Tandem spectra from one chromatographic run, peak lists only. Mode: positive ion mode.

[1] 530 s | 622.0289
<peaks>
(622.030; 999)
(184.074; 109)
(540.006; 99)
(558.019; 64)
(104.109; 43)
(288.933; 36)
(331.950; 35)
(247.938; 26)
(289.943; 25)
(455.982; 24)
(191.106; 22)
(477.988; 21)
(155.070; 20)
(243.943; 20)
(476.003; 19)
(443.254; 18)
(393.972; 18)
(164.960; 18)
(270.986; 18)
(411.981; 18)
(267.937; 17)
(212.917; 16)
(269.936; 16)
(97.065; 16)
(373.963; 16)
(208.922; 15)
(229.922; 15)
(225.932; 15)
</peaks>

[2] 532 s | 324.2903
<peaks>
(324.286; 999)
(293.214; 502)
(283.267; 421)
(171.142; 409)
(121.103; 397)
(307.257; 391)
(90.056; 362)
(247.241; 327)
(142.087; 286)
(298.818; 286)
(278.848; 281)
(277.218; 269)
(300.681; 269)
(248.207; 257)
(97.111; 251)
(240.100; 251)
(274.910; 251)
(170.110; 246)
(174.993; 246)
(300.185; 246)
(112.979; 240)
(282.170; 240)
(283.120; 240)
(161.130; 234)
(169.124; 234)
(322.238; 228)
(266.263; 222)
(150.135; 216)
</peaks>

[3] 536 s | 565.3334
<peaks>
(565.336; 999)
(184.072; 145)
(562.395; 65)
(562.328; 44)
(527.250; 27)
(563.334; 26)
(104.105; 25)
(196.131; 25)
(510.574; 25)
(168.037; 23)
(249.063; 23)
(331.136; 21)
(343.231; 21)
(179.104; 20)
(366.209; 20)
(98.921; 20)
(519.806; 20)
(417.776; 19)
(127.069; 19)
(129.072; 19)
(270.849; 19)
(465.301; 19)
(205.983; 18)
(261.024; 18)
(493.716; 18)
(534.365; 18)
(533.387; 18)
(165.974; 17)
</peaks>

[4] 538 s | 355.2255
<peaks>
(355.222; 999)
(213.054; 128)
(353.164; 126)
(208.041; 112)
(153.067; 110)
(184.070; 110)
(264.264; 110)
(146.067; 100)
(170.102; 100)
(193.090; 100)
(169.090; 96)
(145.070; 94)
(175.111; 92)
(86.095; 90)
(133.110; 90)
(195.191; 88)
(209.155; 88)
(261.219; 88)
(97.071; 80)
(191.183; 80)
(197.133; 80)
(119.085; 77)
(262.257; 73)
(268.170; 73)
(271.151; 73)
(171.101; 71)
(260.914; 71)
(269.178; 69)
</peaks>

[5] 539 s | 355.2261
<peaks>
(184.073; 999)
(265.273; 351)
(177.007; 276)
(313.289; 267)
(201.131; 245)
(143.088; 224)
(241.142; 219)
(108.996; 215)
(163.028; 206)
(325.116; 202)
(135.971; 197)
(258.091; 188)
(95.084; 184)
(170.049; 175)
(186.136; 175)
(199.172; 171)
(277.063; 171)
(137.098; 167)
(264.268; 167)
(163.137; 162)
(125.001; 158)
(180.954; 158)
(331.299; 158)
(269.180; 153)
(129.021; 149)
(283.215; 149)
(221.828; 145)
(327.194; 145)
</peaks>

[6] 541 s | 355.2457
<peaks>
(355.245; 999)
(264.271; 41)
(185.077; 39)
(117.075; 36)
(177.006; 32)
(182.121; 31)
(333.168; 30)
(133.101; 27)
(222.080; 27)
(158.028; 25)
(164.090; 24)
(123.047; 23)
(158.159; 23)
(295.173; 23)
(319.269; 23)
(272.242; 23)
(233.053; 22)
(152.995; 21)
(318.260; 21)
(159.116; 21)
(216.147; 21)
(339.286; 21)
(141.070; 20)
(325.273; 20)
(184.064; 19)
(271.157; 19)
(321.277; 19)
(125.003; 19)
</peaks>

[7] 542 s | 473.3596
<peaks>
(95.089; 999)
(184.076; 703)
(109.104; 651)
(121.064; 599)
(119.083; 592)
(354.220; 488)
(470.816; 488)
(255.123; 400)
(342.257; 392)
(114.065; 385)
(163.151; 363)
(185.131; 355)
(319.266; 355)
(85.029; 348)
(358.137; 341)
(466.793; 333)
(175.114; 326)
(107.051; 318)
(274.177; 318)
(137.057; 311)
(147.119; 311)
(146.891; 303)
(132.100; 296)
(137.106; 296)
(149.131; 296)
(83.082; 289)
(167.089; 289)
(437.348; 289)
</peaks>

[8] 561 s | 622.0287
<peaks>
(622.029; 999)
(184.074; 570)
(619.435; 136)
(540.010; 120)
(620.440; 71)
(245.937; 65)
(269.936; 65)
(558.016; 41)
(393.973; 39)
(227.925; 37)
(124.999; 35)
(267.946; 32)
(309.948; 30)
(415.973; 28)
(274.931; 27)
(228.910; 27)
(287.944; 27)
(290.928; 26)
(477.993; 25)
(329.957; 24)
(331.959; 24)
(455.986; 24)
(413.975; 23)
(352.950; 22)
(185.083; 22)
(411.985; 22)
(475.985; 21)
(208.960; 21)
</peaks>

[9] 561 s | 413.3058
<peaks>
(413.308; 999)
(184.074; 203)
(277.216; 140)
(135.116; 137)
(107.088; 126)
(86.096; 111)
(95.086; 104)
(121.100; 95)
(380.778; 85)
(337.200; 83)
(157.105; 82)
(338.213; 77)
(217.152; 76)
(411.302; 76)
(376.291; 75)
(380.276; 72)
(147.076; 64)
(130.053; 63)
(237.190; 60)
(372.271; 60)
(211.107; 58)
(385.266; 57)
(199.162; 56)
(360.297; 56)
(153.124; 55)
(361.206; 55)
(396.303; 54)
(241.200; 53)
</peaks>

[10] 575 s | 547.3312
<peaks>
(487.298; 999)
(375.172; 777)
(488.302; 345)
(431.235; 339)
(263.047; 336)
(319.110; 320)
(376.176; 187)
(509.281; 161)
(432.240; 102)
(489.306; 57)
(320.111; 51)
(264.049; 48)
(510.286; 41)
</peaks>

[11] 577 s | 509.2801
<peaks>
(509.280; 999)
(507.367; 324)
(339.252; 121)
(453.215; 48)
(184.071; 31)
(279.230; 30)
(227.123; 25)
(340.258; 22)
(371.258; 17)
(489.305; 14)
(454.219; 14)
(489.332; 12)
(294.242; 11)
(491.385; 10)
</peaks>

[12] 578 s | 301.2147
<peaks>
(301.213; 999)
(283.270; 187)
(123.117; 172)
(98.108; 127)
(184.073; 125)
(217.998; 125)
(261.177; 125)
(99.044; 120)
(272.134; 120)
(95.087; 117)
(96.087; 115)
(178.098; 115)
(261.138; 112)
(260.006; 107)
(265.256; 102)
(195.177; 97)
(145.103; 92)
(263.238; 92)
(227.146; 87)
(156.895; 85)
(245.154; 82)
(113.091; 80)
(116.986; 80)
(169.052; 80)
(200.201; 80)
(239.179; 80)
(279.178; 77)
(173.092; 75)
</peaks>

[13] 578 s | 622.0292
<peaks>
(184.074; 999)
(622.030; 971)
(619.481; 137)
(185.078; 94)
(540.005; 84)
(125.001; 72)
(620.487; 65)
(289.943; 38)
(245.937; 36)
(558.024; 34)
(477.993; 33)
(267.941; 32)
(269.935; 32)
</peaks>

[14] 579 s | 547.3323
<peaks>
(487.298; 999)
(375.172; 922)
(263.047; 438)
(319.111; 415)
(431.235; 377)
(488.301; 324)
(184.074; 248)
(376.176; 235)
(509.281; 134)
(432.238; 124)
(104.107; 121)
(320.114; 79)
(264.049; 48)
(377.179; 44)
(488.243; 41)
(545.383; 39)
(489.303; 38)
(505.305; 38)
(393.177; 36)
</peaks>

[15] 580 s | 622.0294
<peaks>
(184.074; 999)
(622.030; 768)
(619.483; 112)
(185.076; 63)
(540.007; 54)
(620.477; 43)
(227.928; 37)
(125.002; 32)
(477.987; 32)
</peaks>

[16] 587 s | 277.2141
<peaks>
(253.874; 999)
(149.024; 856)
(117.073; 728)
(173.132; 728)
(83.090; 642)
(107.099; 599)
(127.116; 585)
(260.174; 571)
(107.084; 556)
(127.025; 528)
(149.135; 528)
(237.109; 500)
(109.103; 471)
(207.140; 457)
(201.094; 442)
(256.089; 442)
(163.115; 428)
(258.066; 428)
(259.209; 428)
(195.134; 414)
(124.119; 399)
(135.114; 399)
(151.152; 399)
(110.102; 300)
(259.120; 243)
</peaks>

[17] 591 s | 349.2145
<peaks>
(349.217; 999)
(184.074; 139)
(329.159; 100)
(189.008; 57)
(264.269; 52)
(168.982; 37)
(329.232; 35)
(115.155; 30)
(313.274; 30)
(185.052; 30)
(169.082; 28)
(152.995; 27)
(183.028; 27)
(217.160; 27)
(79.052; 24)
(311.207; 24)
(222.120; 23)
(131.085; 22)
(116.982; 21)
(149.823; 21)
(269.103; 21)
(343.180; 21)
(288.955; 20)
(195.027; 20)
(185.010; 19)
(129.060; 19)
(306.259; 19)
(308.160; 19)
</peaks>

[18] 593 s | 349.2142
<peaks>
(349.213; 999)
(217.899; 119)
(231.182; 109)
(330.196; 107)
(331.216; 99)
(171.113; 97)
(199.029; 93)
(93.070; 83)
(328.898; 79)
(203.136; 75)
(236.883; 71)
(195.069; 69)
(313.208; 69)
(329.173; 69)
(114.969; 67)
(137.131; 67)
(226.118; 67)
(123.078; 65)
(233.155; 65)
(81.068; 63)
(139.041; 63)
(217.044; 63)
(228.031; 63)
(239.241; 63)
(149.145; 61)
(171.001; 61)
(315.225; 61)
(347.275; 61)
</peaks>

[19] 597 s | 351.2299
<peaks>
(184.074; 999)
(351.227; 636)
(264.274; 287)
(329.157; 127)
(309.216; 110)
(311.190; 105)
(309.141; 99)
(331.319; 97)
(105.069; 93)
(125.001; 91)
(137.054; 86)
(184.016; 86)
(186.985; 86)
(78.046; 84)
(281.265; 84)
(326.184; 84)
(265.270; 82)
(156.981; 80)
(207.223; 80)
(185.005; 72)
(95.001; 70)
(141.961; 70)
(280.261; 70)
(196.053; 68)
(237.741; 68)
(256.270; 68)
(135.035; 67)
(239.242; 67)
</peaks>

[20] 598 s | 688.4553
<peaks>
(184.074; 999)
(688.453; 514)
(125.000; 46)
(185.077; 36)
</peaks>

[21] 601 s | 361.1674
<peaks>
(361.170; 999)
(223.026; 645)
(241.038; 633)
(225.039; 602)
(166.999; 550)
(154.998; 473)
(153.993; 427)
(181.020; 427)
(185.011; 418)
(205.021; 412)
(209.085; 406)
(189.004; 400)
(140.983; 397)
(211.022; 393)
(213.012; 381)
(182.995; 372)
(142.997; 344)
(229.035; 332)
(130.999; 329)
(199.025; 314)
(265.072; 307)
(170.998; 304)
(267.072; 289)
(150.981; 286)
(174.985; 277)
(207.065; 264)
(359.168; 264)
(227.022; 261)
</peaks>

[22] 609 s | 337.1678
<peaks>
(337.169; 999)
(189.007; 392)
(170.997; 223)
(184.072; 181)
(181.053; 172)
(199.027; 155)
(239.058; 140)
(185.012; 117)
(167.007; 104)
(153.021; 97)
(174.987; 88)
(195.074; 86)
(171.029; 86)
(203.027; 86)
(213.035; 86)
(168.997; 85)
(224.129; 85)
(152.997; 84)
(227.038; 83)
(199.003; 82)
(143.000; 79)
(154.963; 78)
(191.002; 77)
(140.987; 74)
(164.997; 74)
(225.042; 74)
(172.988; 73)
(173.027; 72)
</peaks>

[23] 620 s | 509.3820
<peaks>
(509.382; 999)
(507.367; 257)
(339.255; 198)
(299.260; 56)
(507.294; 54)
(321.244; 39)
(340.259; 38)
(184.074; 35)
(506.341; 34)
(159.116; 34)
(239.091; 30)
(371.235; 28)
(135.120; 26)
(405.373; 26)
(147.116; 26)
(197.085; 23)
(335.271; 23)
(411.732; 23)
(493.383; 23)
(380.766; 23)
(491.379; 22)
(263.231; 21)
(141.131; 21)
(200.087; 21)
(233.969; 21)
(489.356; 21)
(257.014; 20)
(475.360; 20)
</peaks>

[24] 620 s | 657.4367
<peaks>
(184.074; 999)
(267.123; 321)
(323.186; 219)
(163.115; 126)
(124.999; 112)
(324.192; 112)
(489.249; 109)
(185.076; 107)
(219.175; 96)
(149.063; 92)
(433.188; 90)
(545.313; 89)
(527.302; 78)
(415.174; 72)
(655.386; 69)
(506.099; 60)
(490.259; 51)
(528.308; 48)
(654.404; 46)
(86.096; 42)
(111.117; 42)
(491.253; 42)
(268.128; 39)
(205.119; 39)
(546.310; 36)
(471.232; 35)
(365.187; 32)
(573.508; 32)
</peaks>

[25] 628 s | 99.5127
<peaks>
(97.009; 999)
(88.005; 669)
(98.005; 562)
(79.999; 377)
(83.996; 126)
(91.012; 119)
(76.933; 110)
(89.003; 104)
</peaks>

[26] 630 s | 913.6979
<peaks>
(159.030; 999)
(184.074; 447)
(177.041; 372)
(281.319; 173)
(85.102; 91)
(478.328; 83)
(227.926; 55)
(99.119; 49)
(159.004; 43)
(282.091; 43)
(911.458; 42)
(282.324; 42)
(211.245; 40)
(479.336; 40)
(171.120; 39)
(475.336; 38)
(561.389; 38)
(549.321; 37)
(113.135; 36)
(88.010; 35)
(477.232; 34)
(561.419; 34)
(170.020; 34)
(440.363; 34)
(437.752; 33)
(541.389; 32)
(543.414; 32)
(911.553; 32)
</peaks>

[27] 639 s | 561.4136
<peaks>
(561.413; 999)
(478.332; 36)
(525.312; 27)
(337.232; 25)
(559.129; 25)
(559.414; 25)
(558.386; 20)
(559.458; 20)
(281.171; 19)
(543.401; 18)
(339.248; 16)
(125.001; 14)
(297.126; 14)
(184.074; 12)
(149.134; 12)
(337.191; 12)
(369.349; 11)
(559.531; 11)
(239.072; 10)
(479.344; 10)
(189.004; 9)
(227.179; 8)
(151.004; 8)
(527.393; 8)
(458.249; 8)
(206.169; 8)
(192.095; 7)
(294.286; 7)
</peaks>

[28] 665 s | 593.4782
<peaks>
(575.473; 999)
(557.452; 694)
(590.455; 529)
(279.231; 500)
(591.456; 442)
(576.467; 379)
(104.108; 365)
(435.350; 338)
(184.075; 333)
(95.088; 296)
(558.460; 287)
(593.482; 258)
(401.344; 240)
(81.072; 234)
(389.336; 223)
(137.132; 216)
(403.355; 214)
(265.217; 200)
(277.219; 196)
(121.105; 188)
(131.085; 168)
(577.482; 165)
(139.111; 157)
(173.130; 145)
(151.147; 144)
(123.120; 133)
(539.442; 131)
(445.331; 127)
</peaks>

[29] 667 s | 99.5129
<peaks>
(97.010; 999)
(88.005; 769)
(98.008; 334)
(89.005; 163)
(93.001; 103)
(92.950; 62)
(82.060; 45)
</peaks>

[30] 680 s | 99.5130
<peaks>
(97.010; 999)
(88.005; 888)
(98.008; 478)
(89.004; 331)
(79.995; 126)
(97.112; 35)
</peaks>

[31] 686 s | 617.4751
<peaks>
(617.474; 999)
(615.462; 666)
(614.457; 72)
(337.236; 62)
(339.253; 58)
(104.107; 32)
(558.013; 25)
(615.377; 21)
(338.236; 21)
(184.073; 21)
</peaks>

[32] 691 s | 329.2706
<peaks>
(184.075; 999)
(236.238; 489)
(264.270; 311)
(237.242; 95)
(125.001; 85)
(184.047; 63)
(265.277; 57)
(86.097; 45)
(329.270; 43)
(239.247; 42)
(82.073; 37)
(186.079; 37)
(95.088; 36)
(185.064; 36)
(97.106; 34)
</peaks>

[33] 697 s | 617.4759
<peaks>
(617.475; 999)
(337.238; 121)
(615.463; 71)
(184.072; 55)
(338.244; 54)
(339.249; 38)
(351.961; 31)
(340.262; 29)
(413.965; 29)
(539.998; 25)
(393.974; 23)
(299.260; 20)
(319.229; 20)
(268.927; 19)
(337.169; 19)
(81.069; 18)
(104.107; 18)
(228.910; 17)
(287.949; 15)
(317.113; 15)
(105.987; 15)
(298.259; 15)
(173.135; 14)
(475.982; 14)
(195.922; 14)
(494.032; 14)
(309.952; 13)
(447.117; 13)
</peaks>

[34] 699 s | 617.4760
<peaks>
(617.477; 999)
(337.234; 165)
(615.461; 99)
(393.970; 57)
(184.071; 50)
(339.248; 37)
(338.235; 29)
(104.109; 23)
(265.948; 23)
(245.935; 22)
(329.958; 20)
(615.353; 20)
(615.276; 19)
(315.142; 19)
(103.007; 18)
(252.929; 18)
(228.915; 17)
(243.940; 17)
(281.249; 17)
(340.258; 17)
(288.135; 16)
(319.231; 15)
(226.916; 14)
(537.316; 14)
(193.161; 14)
(159.091; 13)
(251.214; 13)
(266.015; 13)
</peaks>

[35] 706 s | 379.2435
<peaks>
(184.074; 999)
(370.737; 240)
(379.242; 224)
(370.235; 212)
(251.126; 116)
(369.235; 116)
(371.235; 93)
(125.002; 91)
(185.079; 79)
(358.225; 79)
(250.073; 71)
(165.023; 69)
(252.122; 67)
(318.174; 65)
(171.031; 61)
(232.205; 59)
(264.278; 59)
(251.002; 53)
(320.161; 52)
(194.033; 51)
(335.168; 50)
(141.018; 45)
(263.127; 45)
(181.161; 44)
(210.921; 44)
(225.995; 44)
(93.073; 43)
(143.004; 43)
</peaks>

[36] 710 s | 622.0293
<peaks>
(622.029; 999)
(619.492; 181)
(540.009; 122)
(618.482; 45)
(331.953; 40)
(248.914; 37)
(455.988; 37)
(620.493; 37)
(541.018; 36)
(418.742; 35)
(393.971; 32)
(285.955; 32)
(329.957; 32)
(419.741; 32)
(475.990; 32)
(558.020; 31)
(229.923; 29)
(210.922; 27)
(125.989; 26)
(262.145; 24)
(413.992; 23)
(243.938; 23)
(290.924; 22)
(269.938; 21)
(479.995; 21)
(289.941; 20)
(104.107; 20)
(86.092; 19)
</peaks>

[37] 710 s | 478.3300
<peaks>
(478.337; 999)
(305.206; 147)
(125.007; 144)
(129.071; 141)
(364.329; 141)
(85.099; 132)
(387.236; 126)
(473.069; 126)
(209.121; 123)
(95.061; 120)
(262.256; 114)
(190.124; 108)
(225.197; 108)
(404.247; 108)
(263.058; 105)
(475.399; 105)
(162.101; 102)
(374.191; 102)
(86.095; 99)
(206.908; 99)
(102.092; 96)
(197.016; 96)
(462.337; 96)
(206.114; 93)
(393.653; 84)
(184.072; 75)
(419.253; 75)
(247.215; 72)
</peaks>

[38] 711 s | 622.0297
<peaks>
(622.030; 999)
(619.490; 162)
(620.503; 58)
(558.010; 56)
(540.002; 53)
(227.928; 40)
(477.990; 40)
(184.074; 40)
(618.480; 37)
(228.915; 36)
(247.931; 36)
(311.950; 32)
(210.921; 30)
(225.928; 30)
(291.943; 30)
(393.966; 29)
(413.979; 27)
(290.921; 26)
(331.949; 26)
(125.989; 23)
(289.940; 23)
(229.918; 22)
(267.942; 22)
(414.033; 18)
(329.961; 18)
(265.946; 17)
(541.017; 17)
(415.961; 16)
</peaks>

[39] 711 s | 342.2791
<peaks>
(262.254; 999)
(184.074; 955)
(236.240; 289)
(215.016; 260)
(264.277; 255)
(125.003; 206)
(104.110; 201)
(137.113; 176)
(340.168; 176)
(110.105; 166)
(263.253; 166)
(98.102; 162)
(197.091; 157)
(250.257; 157)
(193.084; 113)
(141.090; 64)
</peaks>

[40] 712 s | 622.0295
<peaks>
(622.031; 999)
(619.496; 138)
(540.010; 91)
(620.490; 85)
(558.016; 79)
(267.943; 60)
(339.252; 59)
(184.070; 57)
(287.948; 56)
(248.915; 51)
(415.969; 47)
(289.952; 42)
(227.931; 41)
(245.935; 41)
(338.236; 39)
(619.355; 36)
(393.971; 36)
(247.933; 35)
(331.951; 34)
(291.940; 31)
(246.923; 30)
(228.910; 29)
(287.765; 27)
(269.938; 26)
(181.011; 26)
(477.991; 26)
(232.923; 24)
(271.934; 24)
</peaks>

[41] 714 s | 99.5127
<peaks>
(97.010; 999)
(88.005; 803)
(89.002; 265)
(98.006; 251)
(79.000; 223)
(79.999; 97)
(96.011; 76)
(84.995; 56)
</peaks>

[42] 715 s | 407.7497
<peaks>
(337.168; 999)
(86.097; 699)
(184.075; 688)
(125.001; 499)
(339.164; 384)
(163.014; 337)
(170.995; 249)
(182.997; 246)
(335.150; 246)
(203.023; 244)
(185.079; 242)
(199.005; 223)
(185.012; 216)
(338.172; 172)
(334.172; 163)
(189.006; 149)
(181.029; 138)
(225.045; 131)
(239.058; 128)
(340.165; 128)
(259.999; 126)
(140.986; 119)
(157.015; 118)
(211.028; 118)
(265.074; 117)
(85.103; 115)
(185.044; 115)
(199.047; 115)
</peaks>

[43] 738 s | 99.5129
<peaks>
(97.009; 999)
(88.004; 311)
(89.004; 118)
</peaks>

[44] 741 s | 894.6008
<peaks>
(184.074; 999)
(894.602; 255)
(125.000; 68)
(86.096; 58)
(185.075; 50)
</peaks>

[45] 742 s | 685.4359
<peaks>
(184.074; 999)
(685.436; 670)
(124.999; 85)
(185.080; 47)
(86.097; 36)
</peaks>

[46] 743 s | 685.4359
<peaks>
(184.074; 999)
(685.437; 525)
(125.000; 39)
</peaks>

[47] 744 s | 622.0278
<peaks>
(622.031; 999)
(619.492; 138)
(540.008; 135)
(620.497; 81)
(339.255; 68)
(290.927; 57)
(413.979; 52)
(477.979; 49)
(618.489; 46)
(558.013; 46)
(289.945; 40)
(331.957; 40)
(391.976; 37)
(243.939; 37)
(274.928; 33)
(457.987; 33)
(541.007; 33)
(229.920; 33)
(455.990; 32)
(184.075; 31)
(619.398; 29)
(476.000; 29)
(340.255; 25)
(415.968; 25)
(186.962; 24)
(288.929; 24)
(329.956; 24)
(228.909; 23)
</peaks>

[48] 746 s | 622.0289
<peaks>
(622.029; 999)
(619.489; 149)
(540.006; 100)
(620.497; 63)
(477.991; 49)
(309.949; 40)
(329.962; 36)
(351.960; 29)
(393.970; 29)
(290.926; 25)
(475.989; 24)
(250.912; 23)
(331.953; 22)
(558.022; 21)
(247.930; 20)
(225.933; 19)
(267.943; 19)
(229.922; 19)
(333.950; 19)
(246.920; 18)
(289.943; 18)
(245.938; 17)
(455.989; 17)
(243.940; 17)
(254.923; 16)
(339.243; 16)
(285.948; 16)
(292.938; 16)
</peaks>

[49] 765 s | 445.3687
<peaks>
(445.369; 999)
(165.090; 388)
(99.117; 374)
(125.133; 331)
(289.277; 320)
(137.059; 309)
(139.078; 255)
(147.121; 235)
(370.372; 232)
(166.064; 207)
(189.126; 204)
(221.119; 201)
(179.073; 198)
(193.085; 181)
(93.038; 167)
(218.121; 161)
(308.305; 161)
(97.101; 156)
(205.118; 156)
(291.200; 156)
(165.054; 153)
(184.074; 141)
(307.298; 136)
(344.316; 136)
(83.050; 133)
(95.047; 133)
(405.739; 133)
(224.162; 130)
</peaks>

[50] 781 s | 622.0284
<peaks>
(622.028; 999)
(540.005; 103)
(477.988; 47)
(393.973; 41)
(331.957; 38)
(329.964; 37)
(245.939; 36)
(225.933; 35)
(125.992; 28)
(541.009; 27)
(416.957; 25)
(184.072; 24)
(246.921; 23)
(415.975; 22)
(287.950; 21)
(247.942; 21)
(619.404; 21)
(227.923; 21)
(292.926; 20)
(413.970; 20)
(351.966; 20)
(182.970; 19)
(290.929; 19)
(269.937; 18)
(476.013; 18)
(558.015; 18)
(252.935; 17)
(311.945; 17)
</peaks>

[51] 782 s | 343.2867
<peaks>
(184.074; 999)
(264.267; 505)
(185.076; 141)
(265.274; 115)
(125.000; 77)
(343.282; 51)
(256.265; 44)
(266.277; 43)
(176.086; 39)
(96.082; 37)
(341.150; 37)
</peaks>

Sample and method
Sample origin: Homo sapiens
Mass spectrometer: maXis 4G
Preparation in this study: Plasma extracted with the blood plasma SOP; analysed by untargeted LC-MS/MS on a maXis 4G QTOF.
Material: blood plasma
Clinical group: healthy
Study: Nobel twin study blood plasma
Tags: blood, serum, twins, NAFLD, Cirrhosis
